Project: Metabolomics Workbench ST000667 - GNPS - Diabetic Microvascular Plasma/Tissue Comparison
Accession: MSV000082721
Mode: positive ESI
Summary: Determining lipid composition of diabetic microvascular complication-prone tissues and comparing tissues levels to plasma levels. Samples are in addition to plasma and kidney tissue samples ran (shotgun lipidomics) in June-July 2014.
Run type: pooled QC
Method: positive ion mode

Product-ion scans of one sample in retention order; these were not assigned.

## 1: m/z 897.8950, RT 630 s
ProductMz,Int. (%)
264.2701,6
265.2717,6
575.4973,9
576.5042,6
597.4995,7
598.5916,25
599.5018,8
600.5082,13
600.6208,15
615.6168,7
616.6207,13
623.4942,17
879.7443,100

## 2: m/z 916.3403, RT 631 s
ProductMz,Int. (%)
610.8715,7
611.8786,68
612.8851,59
613.8915,24
614.8945,3
916.3388,100

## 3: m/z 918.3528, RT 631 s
ProductMz,Int. (%)
612.8856,19
613.8900,100
614.8966,17
918.3489,82

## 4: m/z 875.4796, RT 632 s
ProductMz,Int. (%)
263.2372,4
313.2735,5
551.5027,7
573.4879,8
575.5026,98
576.5063,50
577.5188,100
578.5211,50
579.5331,8
601.5186,97
602.5215,57
603.5326,12
604.5366,6
857.7599,9
858.7628,10

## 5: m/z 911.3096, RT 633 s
ProductMz,Int. (%)
355.0708,2
356.0652,1
430.1064,2
431.0918,1
432.1093,1
599.4968,1
605.8466,3
606.8533,15
607.8535,18
607.8866,3
608.8622,17
609.8709,10
610.8747,11
610.9020,2
611.8764,7
612.8813,5
613.9012,3
625.5204,2
637.5419,1
829.7305,5
911.3008,100

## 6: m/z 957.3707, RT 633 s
ProductMz,Int. (%)
59.0627,5
626.5410,3
652.5307,2
672.4963,2
672.5158,2
673.5080,3
674.5161,2
921.8739,3
939.8194,2
955.8207,2
957.3706,100

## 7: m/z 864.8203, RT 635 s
ProductMz,Int. (%)
313.2759,4
549.4869,16
550.4821,4
551.5012,28
562.4888,7
563.4980,28
564.5045,70
565.5093,100
566.5200,34
567.5245,31
575.4985,12
576.5040,32
577.5140,71
578.5214,34
579.5274,33
589.5174,13
590.5217,55
591.5259,78
592.5353,8
593.5419,17
604.5397,22
605.5427,31
619.5646,9
847.7753,8

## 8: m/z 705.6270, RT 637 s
ProductMz,Int. (%)
59.0626,18
147.1142,4
161.1311,9
201.1704,12
203.1800,10
229.1963,5
243.2132,16
261.2630,5
287.2810,9
369.3521,100
705.6241,12

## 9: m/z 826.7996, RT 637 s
ProductMz,Int. (%)
524.4733,10
525.4794,10
551.5017,28
552.5058,91
553.5082,100
580.5358,6
581.5420,9

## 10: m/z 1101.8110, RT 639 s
ProductMz,Int. (%)
217.0213,5
297.0839,7
355.0701,15
356.0681,8
371.0962,26
372.1029,11
430.0943,10
431.0935,8
445.1166,7
877.8102,12
881.7996,10
907.7692,100
1101.8098,88

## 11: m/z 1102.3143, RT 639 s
ProductMz,Int. (%)
222.9324,4
341.0143,10
355.0654,21
356.0728,8
357.0788,8
359.0430,5
371.1021,30
372.1007,19
429.0880,4
430.0889,11
445.1227,12
445.1598,8
447.1183,9
448.1141,6
503.0999,4
881.7535,16
882.7700,8
907.7598,77
908.7613,38
908.8232,8
1102.3160,100

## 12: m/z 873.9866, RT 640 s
ProductMz,Int. (%)
252.2708,31
265.2735,4
313.2762,4
474.3643,9
529.4251,9
530.4179,6
530.4384,14
573.4858,18
574.4914,33
574.5941,67
575.5034,40
576.5071,100
576.5922,12
577.5244,18
578.5419,19
591.5239,5
599.5028,32
600.5015,71
600.5281,13
600.6040,18
601.5546,9
602.5303,19
616.6396,12
782.7156,7
800.7169,31
838.7549,8
855.7676,19
856.7289,29
856.7690,74
856.8011,17
856.8321,13
856.8626,37
856.9020,5

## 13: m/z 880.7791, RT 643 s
ProductMz,Int. (%)
550.5002,6
551.5190,5
577.5020,11
577.5189,7
578.5156,40
579.5239,91
580.5260,100
581.5282,54
582.5228,8
582.5398,11
583.5519,8
604.5384,16
605.5395,47
606.5450,69
607.5434,43
607.5749,6
608.5659,6
863.7800,17
878.0105,6

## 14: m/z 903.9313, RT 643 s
ProductMz,Int. (%)
578.5206,6
601.5174,35
602.5209,59
603.5323,70
604.5353,100
605.5498,31
606.5519,53
629.5488,4
630.5519,11
886.7930,20

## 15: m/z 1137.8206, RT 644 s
ProductMz,Int. (%)
221.0838,7
223.0585,6
225.0411,3
281.0524,15
282.0497,3
283.0389,3
297.0762,9
341.0152,24
355.0688,47
356.0637,7
369.1274,4
371.0980,45
415.0359,5
429.0956,28
430.0919,18
445.1156,30
503.1060,6
520.1340,10
907.7669,5
972.8964,3
1137.8213,100

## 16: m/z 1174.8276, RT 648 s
ProductMz,Int. (%)
207.0255,1
221.0902,3
267.0001,6
281.0506,11
285.0041,1
297.0856,4
341.0131,12
355.0710,35
356.0668,9
359.0317,3
371.0993,32
372.0974,3
372.1092,3
429.0697,2
429.0928,17
430.0922,4
445.1217,16
446.1274,6
503.1031,11
519.1343,2
575.5079,2
877.7099,4
948.7419,2
1094.5482,2
1114.7578,2
1158.0333,8
1158.0934,2
1174.8285,100

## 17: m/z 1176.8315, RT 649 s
ProductMz,Int. (%)
223.0612,2
267.0006,3
267.9976,2
270.9819,1
281.0508,3
282.0632,2
297.1002,1
299.0686,2
299.0842,1
300.0567,1
341.0196,6
342.0180,3
343.0193,2
355.0715,17
356.0738,10
357.0654,6
358.0702,3
369.1212,1
371.1006,12
372.0923,3
372.1079,4
373.1003,5
417.0372,1
429.0860,7
429.1085,2
430.0848,5
431.0823,4
432.0812,1
445.1168,8
446.1199,5
447.1274,4
503.1128,1
505.1017,2
520.1510,1
1160.0830,3
1176.8323,100

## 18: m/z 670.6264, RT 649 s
ProductMz,Int. (%)
147.1152,7
148.1198,10
162.1354,5
203.1765,8
246.2099,11
288.2710,6
370.3535,66
371.3586,100
372.3552,67
373.3598,10
373.3754,9
670.6353,39

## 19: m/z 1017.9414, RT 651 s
ProductMz,Int. (%)
369.3513,54
729.6485,3
883.7762,21
935.7988,29
957.7219,5
1017.9301,100

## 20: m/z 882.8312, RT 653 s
ProductMz,Int. (%)
551.5065,1
552.5013,4
553.5065,3
577.5205,1
578.5229,4
579.5254,9
580.5264,14
581.5331,16
582.5419,11
583.5443,7
606.5537,2
607.5571,11
608.5608,18
609.5645,14
882.8280,100

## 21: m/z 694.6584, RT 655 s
ProductMz,Int. (%)
369.3513,44
370.3548,100
371.3581,69
579.5337,68

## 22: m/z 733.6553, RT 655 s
ProductMz,Int. (%)
59.0624,41
411.3979,4
539.2532,6
733.6578,100

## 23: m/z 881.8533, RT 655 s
ProductMz,Int. (%)
253.2551,6
551.5031,17
552.5066,19
577.5294,5
578.5173,20
579.5312,100
579.5865,4
580.5349,71
581.1138,6
581.5378,39
581.6781,5
582.5460,33
606.5515,23
607.5620,61
608.5666,73

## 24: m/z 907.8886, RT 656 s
ProductMz,Int. (%)
59.0632,100
577.5159,18
578.5209,32
604.5378,17
605.5407,38
606.5477,52
607.5594,58
608.5651,60
609.5729,5
610.5750,5
633.5782,13
634.5806,30
904.9214,9

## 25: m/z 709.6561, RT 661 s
ProductMz,Int. (%)
59.0627,63
369.3533,26
649.1978,7
649.5814,7
674.5977,3
709.6600,100

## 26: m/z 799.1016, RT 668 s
ProductMz,Int. (%)
217.0182,52
411.0465,100
605.0749,37
799.1079,15

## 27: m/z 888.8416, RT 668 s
ProductMz,Int. (%)
565.5418,16
573.5035,7
577.5140,11
587.5408,17
589.5531,100
591.5684,76
593.5866,23
601.5181,33
603.5205,7
603.5419,19
605.5558,19
615.5116,4
615.5666,43
617.5819,19
631.5747,18
643.6219,5
806.5560,11
871.8001,8
871.8289,5
871.9074,8
871.9310,7
885.7819,18
885.9690,5

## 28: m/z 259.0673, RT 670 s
ProductMz,Int. (%)
158.0140,2
217.0178,13
218.0210,4
218.0318,17
259.0654,100

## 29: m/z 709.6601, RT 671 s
ProductMz,Int. (%)
59.0624,32
71.0863,3
668.2559,18
674.5641,9
709.6540,100

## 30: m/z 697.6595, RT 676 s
ProductMz,Int. (%)
59.0626,59
397.3804,13
397.3936,7
398.3761,7
398.3886,18
580.5345,7
581.5219,3
582.5403,21
637.2768,5
697.6537,100

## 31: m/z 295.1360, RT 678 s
ProductMz,Int. (%)
116.9685,60
134.9785,7
195.0359,95
237.0829,100
295.1335,4

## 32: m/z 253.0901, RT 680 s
ProductMz,Int. (%)
59.0627,36
116.9677,77
134.9779,7
195.0355,100
253.0902,12

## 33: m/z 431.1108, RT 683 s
ProductMz,Int. (%)
116.9674,21
134.9802,8
152.9870,5
195.0358,73
237.0825,100
431.1092,15

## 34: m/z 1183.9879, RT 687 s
ProductMz,Int. (%)
429.3707,85
445.3664,34
1183.9911,100

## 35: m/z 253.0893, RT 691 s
ProductMz,Int. (%)
59.0631,40
116.9677,75
134.9776,5
195.0359,100
253.0887,13

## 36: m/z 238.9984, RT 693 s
ProductMz,Int. (%)
105.0318,10
116.9689,33
152.8970,6
163.0760,48
180.9773,7
196.0399,7
197.0443,100

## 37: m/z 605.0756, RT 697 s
ProductMz,Int. (%)
217.0179,100
411.0451,80
605.0727,11

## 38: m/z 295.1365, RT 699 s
ProductMz,Int. (%)
116.9678,59
134.9779,7
195.0360,93
237.0826,100
295.1367,4

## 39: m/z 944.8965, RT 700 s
ProductMz,Int. (%)
369.3532,5
575.5031,2
601.5181,10
621.6095,2
623.5701,2
645.6146,40
647.6315,45
671.5725,22
671.6348,13
673.6498,8
884.8261,3
927.8713,13
944.8869,100

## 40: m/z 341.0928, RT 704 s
ProductMz,Int. (%)
152.0590,6
183.0062,4
212.8731,4
229.0397,5
238.8656,4
259.0641,100
280.8995,4
280.9654,10
304.8951,7
322.9211,4
341.0944,63
